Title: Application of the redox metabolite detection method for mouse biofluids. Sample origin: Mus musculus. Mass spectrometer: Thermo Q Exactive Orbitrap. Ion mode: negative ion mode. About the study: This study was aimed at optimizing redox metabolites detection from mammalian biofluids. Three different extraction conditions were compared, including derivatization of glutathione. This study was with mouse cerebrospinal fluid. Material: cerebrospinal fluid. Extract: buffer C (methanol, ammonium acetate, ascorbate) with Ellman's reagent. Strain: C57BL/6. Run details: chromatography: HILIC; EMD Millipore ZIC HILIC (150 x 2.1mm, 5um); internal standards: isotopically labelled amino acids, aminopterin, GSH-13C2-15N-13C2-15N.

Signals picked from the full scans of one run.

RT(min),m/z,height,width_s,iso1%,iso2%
0.41,94.981,2.4e6,6,-,-
0.66,94.981,2.5e6,9,-,-
0.73,94.981,2.4e6,9,-,-
1.03,94.981,2.5e6,8,-,-
1.21,94.981,2.5e6,15,-,-
1.34,94.982,2.5e6,6,-,-
1.46,94.982,2.6e6,9,-,-
1.56,94.981,2.6e6,6,-,-
1.61,135.972,1.1e6,11,3,-
1.66,94.982,2.5e6,5,-,-
1.69,94.981,2.4e6,8,-,-
1.81,94.981,2.8e6,7,-,-
1.86,298.946,4.9e6,6,5,4
1.89,153.998,1.2e7,6,7,-
1.89,847.013,4.6e6,9,40,23
1.89,454.972,1.2e6,10,15,7
1.91,423.000,6.1e7,10,18,8
1.91,379.010,5.5e7,10,16,8
1.91,333.017,9.8e6,10,15,8
1.91,350.979,9.1e6,10,13,8
1.91,242.015,6.1e6,10,10,5
1.91,306.988,4.7e6,10,11,10
1.91,347.038,1.9e6,10,15,4
1.91,227.023,1.3e6,6,-,-
1.91,364.994,2.7e7,9,-,-
1.91,226.020,1.3e7,10,8,5
1.91,319.001,6.3e6,9,15,17
1.91,152.990,1.1e6,13,-,-
1.93,408.984,2.6e7,9,17,8
1.93,366.990,2.1e6,9,-,-
1.94,212.004,5.6e6,10,9,5
1.94,832.995,3.9e6,10,37,22
1.96,365.998,3.9e6,10,11,8
1.96,291.005,1.3e6,9,15,-
1.96,227.999,2.6e6,10,-,-
1.96,818.979,1.3e6,9,34,22
1.99,547.967,4.2e6,9,24,40
1.99,94.981,2.6e6,9,-,-
2.09,157.124,1.2e6,20,10,-
2.14,171.140,1.6e6,12,12,-
2.39,281.251,1.3e6,77,-,-
2.44,155.987,2.4e7,7,7,32
2.44,515.986,8.5e6,6,22,7
2.44,193.009,7.2e6,19,-,-
2.44,192.014,6.8e6,7,10,-
2.44,199.977,4.2e6,7,8,34
2.44,236.004,4.1e6,6,10,4
2.44,503.985,3.9e6,6,20,7
2.44,125.989,3.7e6,6,6,22
2.44,381.005,2.5e6,6,20,8
2.44,161.037,2.3e6,6,9,-
2.44,279.994,2.2e6,6,11,4
2.44,560.997,2.1e6,6,26,8
2.44,206.006,2.1e6,6,10,5
2.44,277.031,1.5e6,6,13,3
2.44,135.972,1.2e6,27,-,-
2.44,351.006,1.1e6,6,17,24
2.46,135.058,1.4e7,7,8,-
2.46,121.042,1.3e6,7,-,-
2.59,182.988,4.9e6,12,-,-
2.64,381.985,1.9e7,13,14,9
2.64,605.977,1.6e6,13,24,-
2.64,290.993,1.4e6,13,16,9
2.66,255.234,2.1e6,140,-,-
2.66,413.946,1.3e6,16,17,12
2.69,150.002,1.4e6,6,-,-
2.71,170.003,2.3e6,7,-,-
2.76,94.981,2.8e6,21,-,-
2.81,446.974,9.0e6,42,19,8
2.81,164.990,1.6e6,30,-,-
2.81,172.000,1.5e6,15,8,-
2.84,178.993,4.5e7,33,-,-
2.84,148.995,2.4e7,30,8,5
2.84,169.993,8.5e6,30,-,-
2.84,121.000,8.4e6,16,-,-
2.84,180.989,2.0e6,33,-,-
2.84,397.950,1.7e6,16,14,13
2.84,138.021,1.3e6,18,9,-
2.84,223.987,1.1e6,33,-,-
2.96,366.972,1.3e6,15,-,-
3.01,94.981,2.9e6,7,-,-
3.04,222.983,1.3e7,36,-,-
3.04,179.996,3.4e6,54,6,6
3.06,121.000,8.3e6,10,7,-
3.06,154.964,1.6e6,9,-,-
3.06,178.987,1.2e6,12,-,-
3.14,184.962,8.2e6,7,-,-
3.14,152.990,5.0e6,6,-,-
3.14,290.981,2.3e6,18,15,10
3.14,148.999,1.6e6,6,-,-
3.14,147.021,1.6e6,33,-,-
3.14,150.987,1.3e6,7,-,-
3.16,381.972,1.3e7,15,14,7
3.16,193.008,9.4e6,67,9,-
3.19,219.177,1.6e6,134,-,-
3.19,179.000,1.3e6,6,-,-
3.21,110.992,2.1e6,4,-,-
3.24,150.986,1.8e6,18,-,-
3.26,110.992,3.5e6,4,-,-
3.26,107.992,2.6e6,7,-,-
